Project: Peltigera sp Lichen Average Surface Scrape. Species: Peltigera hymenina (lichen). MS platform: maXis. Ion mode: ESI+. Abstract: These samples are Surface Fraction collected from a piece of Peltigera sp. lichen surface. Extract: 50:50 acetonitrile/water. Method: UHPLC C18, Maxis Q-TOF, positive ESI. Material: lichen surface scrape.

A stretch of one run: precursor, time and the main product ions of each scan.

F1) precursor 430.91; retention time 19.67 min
picco 364.24 int. 95
picco 332.29 int. 78
picco 294.94 int. 129
picco 275.15 int. 83
picco 228.95 int. 80
picco 226.95 int. 999
picco 184.89 int. 81
picco 158.96 int. 236
picco 72.62 int. 81
picco 46.46 int. 90

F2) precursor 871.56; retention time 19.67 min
picco 871.57 int. 999
picco 594.27 int. 229
picco 593.27 int. 768
picco 592.27 int. 370
picco 534.25 int. 199
picco 533.26 int. 499
picco 455.31 int. 255
picco 362.93 int. 186
picco 226.95 int. 391
picco 158.97 int. 234

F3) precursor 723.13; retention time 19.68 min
picco 723.22 int. 106
picco 723.14 int. 338
picco 721.50 int. 123
picco 686.44 int. 380
picco 685.44 int. 999
picco 465.20 int. 111
picco 265.96 int. 134
picco 226.95 int. 266
picco 173.08 int. 120
picco 129.05 int. 97

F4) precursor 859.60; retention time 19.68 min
picco 859.57 int. 101
picco 857.19 int. 161
picco 483.35 int. 122
picco 442.31 int. 218
picco 441.30 int. 999
picco 362.93 int. 100
picco 340.14 int. 105
picco 226.95 int. 409
picco 159.97 int. 107
picco 85.53 int. 103

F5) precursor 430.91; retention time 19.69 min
picco 429.29 int. 85
picco 294.93 int. 85
picco 240.98 int. 88
picco 226.95 int. 999
picco 216.07 int. 95
picco 158.96 int. 133
picco 134.86 int. 111
picco 97.17 int. 85
picco 75.36 int. 80
picco 64.76 int. 93

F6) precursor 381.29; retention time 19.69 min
picco 381.30 int. 999
picco 381.15 int. 81
picco 325.37 int. 89
picco 209.63 int. 83
picco 189.13 int. 79
picco 159.97 int. 94
picco 158.97 int. 98
picco 155.11 int. 85
picco 107.97 int. 83
picco 101.03 int. 102

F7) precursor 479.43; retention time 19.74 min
picco 479.44 int. 999
picco 462.43 int. 98
picco 461.43 int. 455
picco 442.31 int. 125
picco 441.29 int. 502
picco 422.35 int. 138
picco 421.36 int. 140
picco 381.30 int. 117
picco 320.85 int. 97
picco 225.14 int. 100

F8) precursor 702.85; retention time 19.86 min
picco 703.21 int. 119
picco 567.89 int. 140
picco 566.89 int. 121
picco 498.90 int. 162
picco 430.91 int. 999
picco 362.92 int. 208
picco 294.95 int. 129
picco 226.95 int. 953
picco 158.96 int. 403
picco 140.40 int. 124

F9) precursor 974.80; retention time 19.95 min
picco 770.85 int. 128
picco 703.85 int. 192
picco 634.87 int. 114
picco 559.52 int. 114
picco 498.91 int. 137
picco 430.91 int. 209
picco 362.93 int. 357
picco 226.95 int. 999
picco 158.96 int. 169
picco 50.24 int. 108

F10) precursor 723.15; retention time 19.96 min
picco 723.17 int. 286
picco 721.46 int. 109
picco 721.16 int. 405
picco 720.51 int. 112
picco 687.44 int. 97
picco 686.44 int. 342
picco 685.43 int. 999
picco 226.95 int. 410
picco 163.15 int. 109
picco 158.97 int. 145

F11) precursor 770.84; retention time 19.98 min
picco 702.85 int. 75
picco 634.88 int. 152
picco 634.15 int. 108
picco 566.90 int. 109
picco 498.90 int. 252
picco 495.86 int. 76
picco 430.92 int. 285
picco 362.92 int. 317
picco 226.95 int. 999
picco 158.96 int. 292

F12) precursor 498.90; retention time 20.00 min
picco 497.32 int. 181
picco 496.83 int. 148
picco 496.33 int. 350
picco 441.29 int. 137
picco 430.92 int. 97
picco 362.93 int. 169
picco 294.94 int. 99
picco 227.96 int. 107
picco 226.95 int. 999
picco 158.97 int. 229

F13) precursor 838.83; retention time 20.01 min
picco 702.87 int. 226
picco 634.88 int. 171
picco 566.89 int. 393
picco 498.90 int. 125
picco 430.92 int. 162
picco 362.92 int. 238
picco 226.95 int. 999
picco 175.12 int. 117
picco 173.08 int. 416
picco 158.96 int. 156

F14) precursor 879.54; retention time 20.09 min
picco 741.86 int. 58
picco 702.88 int. 55
picco 447.88 int. 60
picco 430.91 int. 71
picco 362.93 int. 92
picco 265.99 int. 55
picco 265.96 int. 97
picco 226.95 int. 140
picco 218.10 int. 95
picco 217.10 int. 999

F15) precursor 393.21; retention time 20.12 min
picco 393.21 int. 999
picco 391.17 int. 40
picco 387.19 int. 42
picco 351.82 int. 41
picco 297.53 int. 39
picco 295.24 int. 38
picco 256.88 int. 48
picco 230.37 int. 41
picco 222.70 int. 51
picco 158.97 int. 40

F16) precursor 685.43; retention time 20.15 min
picco 685.44 int. 999
picco 642.32 int. 83
picco 588.76 int. 93
picco 572.32 int. 81
picco 430.93 int. 84
picco 288.92 int. 97
picco 226.95 int. 266
picco 197.97 int. 84
picco 157.06 int. 79
picco 115.09 int. 84

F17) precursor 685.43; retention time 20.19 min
picco 685.43 int. 999
picco 683.38 int. 138
picco 667.53 int. 97
picco 667.35 int. 100
picco 521.10 int. 99
picco 486.87 int. 131
picco 418.89 int. 106
picco 408.26 int. 117
picco 376.73 int. 111
picco 350.88 int. 100

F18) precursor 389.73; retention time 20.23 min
picco 380.84 int. 691
picco 380.72 int. 938
picco 379.22 int. 679
picco 372.73 int. 900
picco 350.89 int. 999
picco 305.04 int. 925
picco 248.14 int. 666
picco 214.92 int. 913
picco 210.06 int. 666
picco 207.06 int. 666
